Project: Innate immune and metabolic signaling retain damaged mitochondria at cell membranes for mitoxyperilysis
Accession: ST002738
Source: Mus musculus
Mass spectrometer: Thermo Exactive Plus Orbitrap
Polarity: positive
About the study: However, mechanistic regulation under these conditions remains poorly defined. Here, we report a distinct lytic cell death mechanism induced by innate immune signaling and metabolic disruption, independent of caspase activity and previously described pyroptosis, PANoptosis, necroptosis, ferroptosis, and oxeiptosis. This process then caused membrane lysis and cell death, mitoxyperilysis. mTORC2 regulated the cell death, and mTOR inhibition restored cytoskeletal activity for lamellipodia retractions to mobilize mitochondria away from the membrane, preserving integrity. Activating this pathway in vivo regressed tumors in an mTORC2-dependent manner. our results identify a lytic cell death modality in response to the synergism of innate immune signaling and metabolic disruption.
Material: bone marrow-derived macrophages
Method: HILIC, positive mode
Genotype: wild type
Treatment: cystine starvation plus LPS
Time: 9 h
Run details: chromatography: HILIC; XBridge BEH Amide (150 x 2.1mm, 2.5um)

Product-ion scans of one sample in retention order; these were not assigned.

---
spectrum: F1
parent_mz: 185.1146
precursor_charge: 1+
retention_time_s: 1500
ions:
- [185.115, 100]
- [107.086, 8]
- [129.018, 7]
- [68.997, 6]
- [83.085, 6]
- [69.070, 5]
- [133.896, 5]
- [117.910, 5]
- [167.106, 4]
- [81.051, 4]

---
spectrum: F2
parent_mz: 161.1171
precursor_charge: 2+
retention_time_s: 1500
ions:
- [87.044, 100]
- [133.065, 52]
- [72.081, 44]
- [144.102, 22]
- [119.019, 19]
- [84.081, 15]
- [119.967, 10]
- [119.086, 10]
- [105.070, 10]
- [57.070, 9]
- [102.055, 8]
- [117.069, 6]
- [85.028, 6]
- [59.061, 6]
- [133.101, 5]
- [118.967, 5]
- [60.045, 5]
- [59.049, 5]

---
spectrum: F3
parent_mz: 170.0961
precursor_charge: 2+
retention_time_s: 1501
ions:
- [170.096, 100]
- [92.049, 9]
- [111.092, 8]
- [93.057, 7]
- [124.087, 4]
- [152.071, 2]
- [70.065, 1]
- [109.076, 1]

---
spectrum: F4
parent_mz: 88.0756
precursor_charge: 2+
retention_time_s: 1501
ions:
- [88.076, 100]
- [70.065, 34]
- [72.998, 3]
- [71.068, 3]
- [60.045, 2]
- [71.049, 2]

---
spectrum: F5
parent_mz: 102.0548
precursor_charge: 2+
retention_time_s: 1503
ions:
- [56.050, 100]
- [84.044, 28]
- [102.055, 21]
- [60.045, 10]
- [74.060, 4]
- [57.070, 4]

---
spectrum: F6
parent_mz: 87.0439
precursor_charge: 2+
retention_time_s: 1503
ions:
- [70.065, 100]
- [87.044, 23]
- [59.061, 8]
- [59.049, 6]

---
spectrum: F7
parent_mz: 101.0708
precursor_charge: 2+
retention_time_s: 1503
ions:
- [57.070, 100]
- [59.061, 69]
- [55.055, 30]
- [101.071, 18]
- [60.045, 16]
- [56.050, 13]
- [53.003, 7]
- [72.081, 5]
- [84.044, 5]

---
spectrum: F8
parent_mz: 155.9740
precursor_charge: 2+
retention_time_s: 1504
ions:
- [150.969, 100]
- [110.071, 78]
- [132.958, 78]
- [111.984, 35]
- [70.958, 31]
- [88.968, 13]
- [129.995, 9]
- [173.985, 7]
- [72.937, 7]
- [90.948, 7]
- [155.974, 6]
- [58.065, 5]
- [95.060, 5]

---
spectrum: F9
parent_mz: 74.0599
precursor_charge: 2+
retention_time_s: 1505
ions:
- [74.060, 100]
- [57.034, 25]
- [56.050, 18]

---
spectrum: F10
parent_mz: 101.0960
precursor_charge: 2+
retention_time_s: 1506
ions:
- [57.070, 100]
- [59.061, 70]
- [55.055, 32]
- [60.045, 15]
- [56.050, 12]
- [53.003, 7]
- [84.044, 5]
- [72.081, 5]

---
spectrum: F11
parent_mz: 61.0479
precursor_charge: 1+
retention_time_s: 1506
ions:
- [61.048, 100]
- [61.042, 17]

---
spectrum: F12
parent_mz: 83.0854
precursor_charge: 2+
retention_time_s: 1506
ions:
- [55.055, 100]
- [56.050, 23]
- [83.085, 9]

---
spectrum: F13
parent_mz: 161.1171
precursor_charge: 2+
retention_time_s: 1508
ions:
- [87.044, 100]
- [133.065, 55]
- [72.081, 39]
- [119.086, 13]
- [144.102, 9]
- [57.070, 8]
- [105.070, 8]
- [119.019, 8]
- [84.081, 6]
- [119.967, 5]
- [59.060, 5]
- [137.029, 5]
- [102.055, 5]
- [120.066, 5]
- [59.049, 5]
- [113.269, 4]

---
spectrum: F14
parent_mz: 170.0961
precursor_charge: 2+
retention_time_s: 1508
ions:
- [170.096, 100]
- [92.049, 10]
- [93.057, 9]
- [111.092, 7]
- [124.087, 5]
- [70.065, 1]
- [152.070, 1]
- [68.049, 1]
- [59.061, 1]

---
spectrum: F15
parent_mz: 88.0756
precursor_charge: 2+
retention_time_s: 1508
ions:
- [88.076, 100]
- [70.065, 37]
- [71.068, 4]
- [72.998, 3]
- [60.045, 2]
- [71.049, 2]

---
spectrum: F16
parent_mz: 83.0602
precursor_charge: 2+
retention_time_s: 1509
ions:
- [55.055, 100]
- [83.060, 60]
- [56.050, 20]

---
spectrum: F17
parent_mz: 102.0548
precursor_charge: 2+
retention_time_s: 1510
ions:
- [56.050, 100]
- [84.044, 29]
- [102.055, 21]
- [60.045, 10]
- [74.060, 5]
- [58.073, 4]

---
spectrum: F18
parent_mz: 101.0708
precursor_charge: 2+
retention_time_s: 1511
ions:
- [57.070, 100]
- [59.061, 70]
- [55.055, 34]
- [101.071, 18]
- [60.045, 16]
- [56.050, 12]
- [53.003, 8]
- [72.081, 5]
- [84.044, 5]

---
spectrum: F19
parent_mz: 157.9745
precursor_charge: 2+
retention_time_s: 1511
ions:
- [116.972, 100]
- [152.969, 39]
- [131.995, 10]
- [134.959, 9]
- [98.975, 8]
- [170.980, 7]
- [57.935, 7]
- [93.956, 6]
- [75.945, 6]
- [175.985, 5]

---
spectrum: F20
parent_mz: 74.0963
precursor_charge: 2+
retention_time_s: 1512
ions:
- [74.096, 100]
- [57.034, 15]
- [56.050, 10]

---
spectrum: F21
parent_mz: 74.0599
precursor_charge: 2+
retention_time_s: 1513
ions:
- [74.060, 100]
- [57.034, 26]
- [56.050, 20]

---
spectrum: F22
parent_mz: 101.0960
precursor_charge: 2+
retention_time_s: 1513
ions:
- [57.070, 100]
- [59.061, 49]
- [55.055, 30]
- [60.045, 13]
- [56.050, 9]
- [53.003, 7]
- [59.049, 7]
- [72.081, 5]
- [84.044, 5]

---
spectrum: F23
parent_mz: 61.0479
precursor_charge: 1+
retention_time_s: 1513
ions:
- [61.048, 100]
- [61.042, 17]

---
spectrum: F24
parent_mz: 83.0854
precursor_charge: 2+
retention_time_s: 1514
ions:
- [55.055, 100]
- [56.050, 29]
- [83.085, 9]

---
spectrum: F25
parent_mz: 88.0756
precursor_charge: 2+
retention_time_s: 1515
ions:
- [88.076, 100]
- [70.065, 33]
- [72.998, 4]
- [71.069, 3]
- [71.049, 3]
- [60.045, 2]

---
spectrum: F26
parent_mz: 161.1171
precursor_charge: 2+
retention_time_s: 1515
ions:
- [87.044, 100]
- [133.065, 38]
- [119.019, 27]
- [72.081, 24]
- [119.968, 18]
- [57.070, 17]
- [102.055, 16]
- [60.045, 9]
- [84.081, 8]
- [105.070, 8]
- [144.102, 8]
- [133.101, 8]
- [59.061, 7]
- [96.995, 6]
- [119.085, 5]
- [143.086, 5]
- [178.911, 5]
- [179.040, 5]

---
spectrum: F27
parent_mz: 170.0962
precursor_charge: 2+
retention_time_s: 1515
ions:
- [170.096, 100]
- [111.092, 10]
- [92.049, 8]
- [93.057, 8]
- [124.087, 4]
- [70.065, 2]
- [152.071, 1]
- [163.977, 1]

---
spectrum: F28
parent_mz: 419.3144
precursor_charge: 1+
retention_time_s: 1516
ions:
- [149.023, 100]
- [71.086, 98]
- [85.101, 53]
- [57.070, 51]

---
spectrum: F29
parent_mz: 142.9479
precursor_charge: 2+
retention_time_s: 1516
ions:
- [124.937, 100]
- [142.948, 54]
- [97.101, 53]
- [97.076, 47]
- [55.055, 38]
- [119.019, 36]
- [83.085, 30]
- [69.070, 28]
- [72.081, 23]
- [100.112, 22]
- [97.065, 21]
- [59.049, 11]
- [109.101, 10]
- [87.026, 9]
- [125.096, 9]
- [84.044, 9]
- [125.071, 8]
- [102.055, 7]

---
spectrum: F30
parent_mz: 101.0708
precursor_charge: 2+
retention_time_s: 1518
ions:
- [57.070, 100]
- [59.061, 69]
- [55.055, 31]
- [101.071, 17]
- [60.045, 14]
- [56.050, 12]
- [53.003, 7]
- [72.081, 6]
- [84.044, 5]

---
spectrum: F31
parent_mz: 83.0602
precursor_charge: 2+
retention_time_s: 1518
ions:
- [55.055, 100]
- [83.060, 68]
- [56.050, 26]

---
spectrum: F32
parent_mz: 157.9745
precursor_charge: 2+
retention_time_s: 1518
ions:
- [116.972, 100]
- [152.969, 47]
- [131.995, 10]
- [134.959, 10]
- [98.975, 8]
- [57.935, 7]
- [93.956, 7]
- [170.980, 7]
- [75.945, 5]
- [175.985, 4]

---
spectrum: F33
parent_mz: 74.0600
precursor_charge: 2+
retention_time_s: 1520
ions:
- [74.060, 100]
- [57.034, 23]
- [56.050, 19]

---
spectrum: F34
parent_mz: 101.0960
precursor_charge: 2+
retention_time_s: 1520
ions:
- [57.070, 100]
- [59.061, 67]
- [55.055, 30]
- [60.045, 15]
- [56.050, 10]
- [53.003, 7]
- [84.044, 5]
- [72.081, 4]

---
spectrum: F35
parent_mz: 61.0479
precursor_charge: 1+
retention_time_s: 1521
ions:
- [61.048, 100]
- [61.042, 18]

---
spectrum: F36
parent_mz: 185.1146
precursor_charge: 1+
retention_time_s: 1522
ions:
- [185.115, 100]
- [95.085, 6]
- [69.070, 5]
- [143.086, 5]
- [109.101, 5]
- [121.101, 5]
- [93.070, 4]
- [141.138, 4]
- [181.933, 4]
- [89.062, 4]
- [129.018, 4]
- [67.054, 4]
- [120.921, 4]
- [131.045, 4]
- [94.028, 4]
- [66.095, 3]

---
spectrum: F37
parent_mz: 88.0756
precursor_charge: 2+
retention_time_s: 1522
ions:
- [88.076, 100]
- [70.065, 35]
- [71.068, 4]
- [72.998, 3]
- [71.049, 3]
- [60.045, 3]

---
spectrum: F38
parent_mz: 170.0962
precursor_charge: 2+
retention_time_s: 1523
ions:
- [170.096, 100]
- [92.049, 9]
- [93.057, 8]
- [111.092, 7]
- [124.087, 4]
- [70.065, 1]
- [175.972, 1]
- [152.071, 1]
- [109.076, 1]
- [68.050, 1]

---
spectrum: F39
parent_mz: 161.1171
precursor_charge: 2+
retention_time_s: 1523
ions:
- [87.044, 100]
- [72.081, 39]
- [133.065, 38]
- [144.102, 25]
- [119.019, 17]
- [133.101, 16]
- [119.086, 10]
- [59.061, 9]
- [119.967, 8]
- [57.070, 7]
- [55.054, 7]
- [105.070, 7]
- [60.045, 5]
- [147.170, 5]
- [155.071, 5]
- [137.029, 5]
- [146.874, 5]
- [108.480, 5]

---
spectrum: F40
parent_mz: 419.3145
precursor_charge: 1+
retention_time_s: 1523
ions:
- [149.023, 100]
- [71.086, 98]
- [57.070, 52]
- [85.101, 52]

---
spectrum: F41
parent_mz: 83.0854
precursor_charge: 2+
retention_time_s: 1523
ions:
- [55.055, 100]
- [56.050, 19]
- [83.086, 8]

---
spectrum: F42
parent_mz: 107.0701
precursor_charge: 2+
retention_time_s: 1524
ions:
- [89.060, 100]
- [63.044, 5]
- [79.054, 5]

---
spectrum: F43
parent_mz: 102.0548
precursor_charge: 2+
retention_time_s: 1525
ions:
- [56.050, 100]
- [84.044, 30]
- [102.055, 20]
- [60.045, 8]
- [74.060, 5]
- [57.070, 4]

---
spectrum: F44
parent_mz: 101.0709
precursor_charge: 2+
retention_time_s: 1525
ions:
- [57.070, 100]
- [59.061, 65]
- [55.055, 33]
- [101.071, 17]
- [60.045, 15]
- [56.050, 10]
- [72.081, 7]
- [53.003, 6]
- [84.044, 5]

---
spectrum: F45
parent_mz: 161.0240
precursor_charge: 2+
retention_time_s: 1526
ions:
- [87.044, 100]
- [133.065, 49]
- [72.081, 31]
- [119.019, 19]
- [119.085, 14]
- [144.102, 8]
- [105.070, 6]
- [59.061, 6]
- [57.070, 6]
- [84.081, 5]
- [96.995, 5]
- [120.065, 5]
- [155.964, 4]
- [137.030, 4]
- [115.450, 4]

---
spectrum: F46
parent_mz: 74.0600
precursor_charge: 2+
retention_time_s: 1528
ions:
- [74.060, 100]
- [57.034, 25]
- [56.050, 20]
- [59.037, 1]

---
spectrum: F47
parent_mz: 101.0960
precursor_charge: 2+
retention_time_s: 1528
ions:
- [57.070, 100]
- [59.061, 72]
- [55.055, 32]
- [60.045, 16]
- [56.050, 13]
- [53.003, 6]
- [72.081, 6]
- [84.044, 4]

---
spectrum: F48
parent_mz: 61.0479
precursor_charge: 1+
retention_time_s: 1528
ions:
- [61.048, 100]
- [61.042, 17]

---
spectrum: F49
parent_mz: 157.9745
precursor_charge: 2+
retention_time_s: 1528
ions:
- [116.972, 100]
- [152.969, 37]
- [134.959, 8]
- [98.975, 7]
- [131.995, 6]
- [57.935, 5]
- [93.956, 5]
- [175.985, 5]
- [170.980, 4]
- [98.961, 4]
- [75.945, 4]

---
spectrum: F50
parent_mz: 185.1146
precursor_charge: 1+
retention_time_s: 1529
ions:
- [185.115, 100]
- [69.070, 9]
- [109.101, 8]
- [93.070, 8]
- [83.085, 8]
- [129.018, 7]
- [139.075, 7]
- [107.085, 6]
- [57.070, 6]
- [81.070, 5]
- [157.101, 5]
- [121.101, 5]
- [95.085, 5]
- [118.899, 4]
- [83.049, 4]
- [68.997, 4]
- [108.089, 4]
- [76.902, 4]

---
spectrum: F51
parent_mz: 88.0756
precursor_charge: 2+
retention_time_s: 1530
ions:
- [88.076, 100]
- [70.065, 33]
- [71.069, 3]
- [72.998, 3]
- [71.049, 2]
- [60.045, 2]

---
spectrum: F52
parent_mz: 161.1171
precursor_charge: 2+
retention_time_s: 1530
ions:
- [87.044, 100]
- [133.065, 48]
- [119.019, 28]
- [72.081, 26]
- [57.070, 18]
- [144.102, 8]
- [105.070, 8]
- [137.030, 8]
- [59.061, 7]
- [133.101, 6]
- [96.995, 6]
- [119.967, 5]
- [85.028, 5]
- [60.045, 5]
- [102.055, 5]
- [119.085, 5]
- [87.215, 4]

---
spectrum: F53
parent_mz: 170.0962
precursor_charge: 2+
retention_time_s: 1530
ions:
- [170.096, 100]
- [111.092, 8]
- [93.057, 8]
- [92.049, 8]
- [124.087, 3]
- [152.071, 2]
- [68.050, 1]
- [109.076, 1]
- [153.070, 1]
- [70.065, 1]

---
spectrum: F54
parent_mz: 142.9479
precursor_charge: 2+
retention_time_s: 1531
ions:
- [124.937, 100]
- [142.948, 73]
- [97.101, 69]
- [97.076, 68]
- [83.086, 62]
- [72.081, 52]
- [119.019, 50]
- [55.054, 41]
- [100.112, 38]
- [59.049, 32]
- [125.096, 21]
- [69.070, 19]
- [59.061, 19]
- [109.101, 16]
- [125.107, 15]
- [62.982, 15]
- [115.086, 14]
- [97.065, 13]

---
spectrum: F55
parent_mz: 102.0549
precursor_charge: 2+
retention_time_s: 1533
ions:
- [56.050, 100]
- [84.044, 30]
- [102.055, 20]
- [60.045, 9]
- [74.060, 4]
- [58.074, 4]

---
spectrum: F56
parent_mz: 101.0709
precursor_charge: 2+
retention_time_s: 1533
ions:
- [57.070, 100]
- [59.061, 70]
- [55.055, 29]
- [101.071, 17]
- [60.045, 15]
- [56.050, 12]
- [53.003, 7]
- [84.044, 5]
- [72.081, 5]

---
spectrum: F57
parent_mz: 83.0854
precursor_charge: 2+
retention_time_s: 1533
ions:
- [55.055, 100]
- [56.050, 23]
- [83.085, 7]
- [53.002, 4]
- [53.039, 4]

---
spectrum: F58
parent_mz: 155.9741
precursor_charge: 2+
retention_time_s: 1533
ions:
- [150.969, 100]
- [110.071, 76]
- [132.958, 73]
- [111.984, 37]
- [70.958, 28]
- [88.968, 13]
- [129.995, 11]
- [155.974, 7]
- [173.985, 7]
- [72.937, 6]
- [58.065, 6]
- [95.060, 5]
- [90.948, 5]

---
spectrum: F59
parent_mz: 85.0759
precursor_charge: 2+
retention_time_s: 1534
ions:
- [85.076, 100]
- [68.050, 29]
- [58.065, 17]
- [67.054, 8]
- [102.674, 2]
- [57.034, 2]
- [94.547, 1]
- [53.423, 1]
- [57.045, 1]
- [55.236, 1]
- [52.505, 1]
- [94.564, 1]
- [77.367, 1]
- [88.390, 1]
- [95.585, 1]
- [59.979, 1]
- [76.883, 1]
- [66.560, 1]

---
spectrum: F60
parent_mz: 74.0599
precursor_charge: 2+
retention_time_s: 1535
ions:
- [74.060, 100]
- [57.034, 25]
- [56.050, 18]
